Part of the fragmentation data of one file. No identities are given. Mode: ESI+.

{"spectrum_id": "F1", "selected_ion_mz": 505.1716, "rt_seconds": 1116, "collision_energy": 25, "peaks": [[445.1381,100],[287.1169,48],[427.1278,25],[269.1062,20],[198.0841,11],[197.0808,11],[385.1172,10],[463.1478,9],[329.1262,9],[294.1411,8],[305.1271,6],[357.1223,5],[347.0513,5],[446.0968,5]]}

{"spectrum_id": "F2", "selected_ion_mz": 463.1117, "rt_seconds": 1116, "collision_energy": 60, "peaks": [[174.9901,100],[146.9951,45],[128.9846,38],[116.9846,22],[156.9795,19],[131.0002,13],[140.9845,8],[144.9795,7],[143.0003,7],[157.0157,5],[92.9483,5],[169.0160,5],[165.0057,4],[184.9857,4]]}

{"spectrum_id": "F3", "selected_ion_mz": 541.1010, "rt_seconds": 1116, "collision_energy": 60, "peaks": [[254.9952,100],[273.0056,36],[256.0031,30],[253.9872,25],[240.9794,25],[304.0393,25],[225.9923,22],[258.9903,14],[306.0556,14],[271.9978,12],[244.0038,12],[274.0137,11],[322.0503,11],[241.9872,10]]}

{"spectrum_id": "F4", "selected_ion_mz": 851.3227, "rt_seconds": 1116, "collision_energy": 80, "peaks": [[56.9649,100],[207.0905,41],[205.0748,27],[189.0798,26],[223.0854,20],[193.0385,18],[175.0278,11],[133.0172,10],[243.1266,9],[193.0752,8],[157.0170,7],[159.0328,6],[187.0643,6],[175.0640,5]]}

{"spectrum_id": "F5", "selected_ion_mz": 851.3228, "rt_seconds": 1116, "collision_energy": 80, "peaks": [[56.9650,100],[189.0801,32],[171.0696,26],[205.0746,26],[175.0277,15],[187.0642,14],[175.0640,11],[207.0903,10],[157.0171,9],[243.1271,8],[139.0066,8],[169.0542,7],[115.0067,7],[84.9598,6]]}

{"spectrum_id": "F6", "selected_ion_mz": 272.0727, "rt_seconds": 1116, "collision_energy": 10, "peaks": [[248.8996,100],[249.0797,59],[230.8895,34],[150.0911,27],[266.9101,19],[267.0901,15],[248.8836,15],[249.0567,13],[171.0280,13],[254.1389,12],[224.9702,12],[195.0310,12],[179.1059,12],[260.9908,11]]}

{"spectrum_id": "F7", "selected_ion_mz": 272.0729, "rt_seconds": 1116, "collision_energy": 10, "peaks": [[248.9002,100],[230.8898,32],[266.9109,23],[248.8822,20],[249.0799,13],[257.1589,5],[141.8508,4],[77.9893,4],[70.0724,4],[58.9591,3],[102.9177,3],[118.1270,3],[148.0309,3],[90.0746,3]]}

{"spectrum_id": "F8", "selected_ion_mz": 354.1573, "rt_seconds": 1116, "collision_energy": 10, "peaks": [[354.1569,100],[330.9791,1],[178.2303,1],[331.9152,1]]}

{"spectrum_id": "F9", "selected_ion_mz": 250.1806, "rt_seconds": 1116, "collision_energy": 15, "peaks": [[58.0653,100],[250.1785,94],[226.9272,36],[227.0955,18],[227.9261,17],[178.2247,9],[226.9681,9],[227.0594,8],[226.9546,8],[232.1338,8],[245.1063,7],[222.0288,7],[208.9440,6],[130.9730,6]]}

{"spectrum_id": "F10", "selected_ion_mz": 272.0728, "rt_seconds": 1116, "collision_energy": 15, "peaks": [[248.9002,100],[230.8898,31],[248.8816,24],[266.9106,22],[62.0599,15],[178.2268,12],[220.9052,12],[249.1435,10],[266.8893,7],[249.0783,7],[272.0744,6],[98.8738,6],[95.8847,6],[257.1633,6]]}

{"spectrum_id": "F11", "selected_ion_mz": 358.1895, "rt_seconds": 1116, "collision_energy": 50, "peaks": [[103.0386,100],[85.0280,74],[89.0592,55],[87.0436,23],[95.0850,16],[59.0486,14],[84.0803,13],[81.0694,13],[133.0854,12],[183.0799,10],[93.0692,8],[60.0802,8],[67.0537,6],[107.0849,6]]}

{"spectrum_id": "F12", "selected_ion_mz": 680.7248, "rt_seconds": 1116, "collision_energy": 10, "peaks": [[680.7243,100],[432.1847,6],[114.1117,6],[502.9078,6],[65.0984,6],[306.0565,6],[76.9143,6],[626.1328,6],[292.2978,6],[296.1509,5],[269.8839,5],[543.6214,5],[208.9766,5],[61.9714,3]]}

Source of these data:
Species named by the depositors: Homo sapiens
Study: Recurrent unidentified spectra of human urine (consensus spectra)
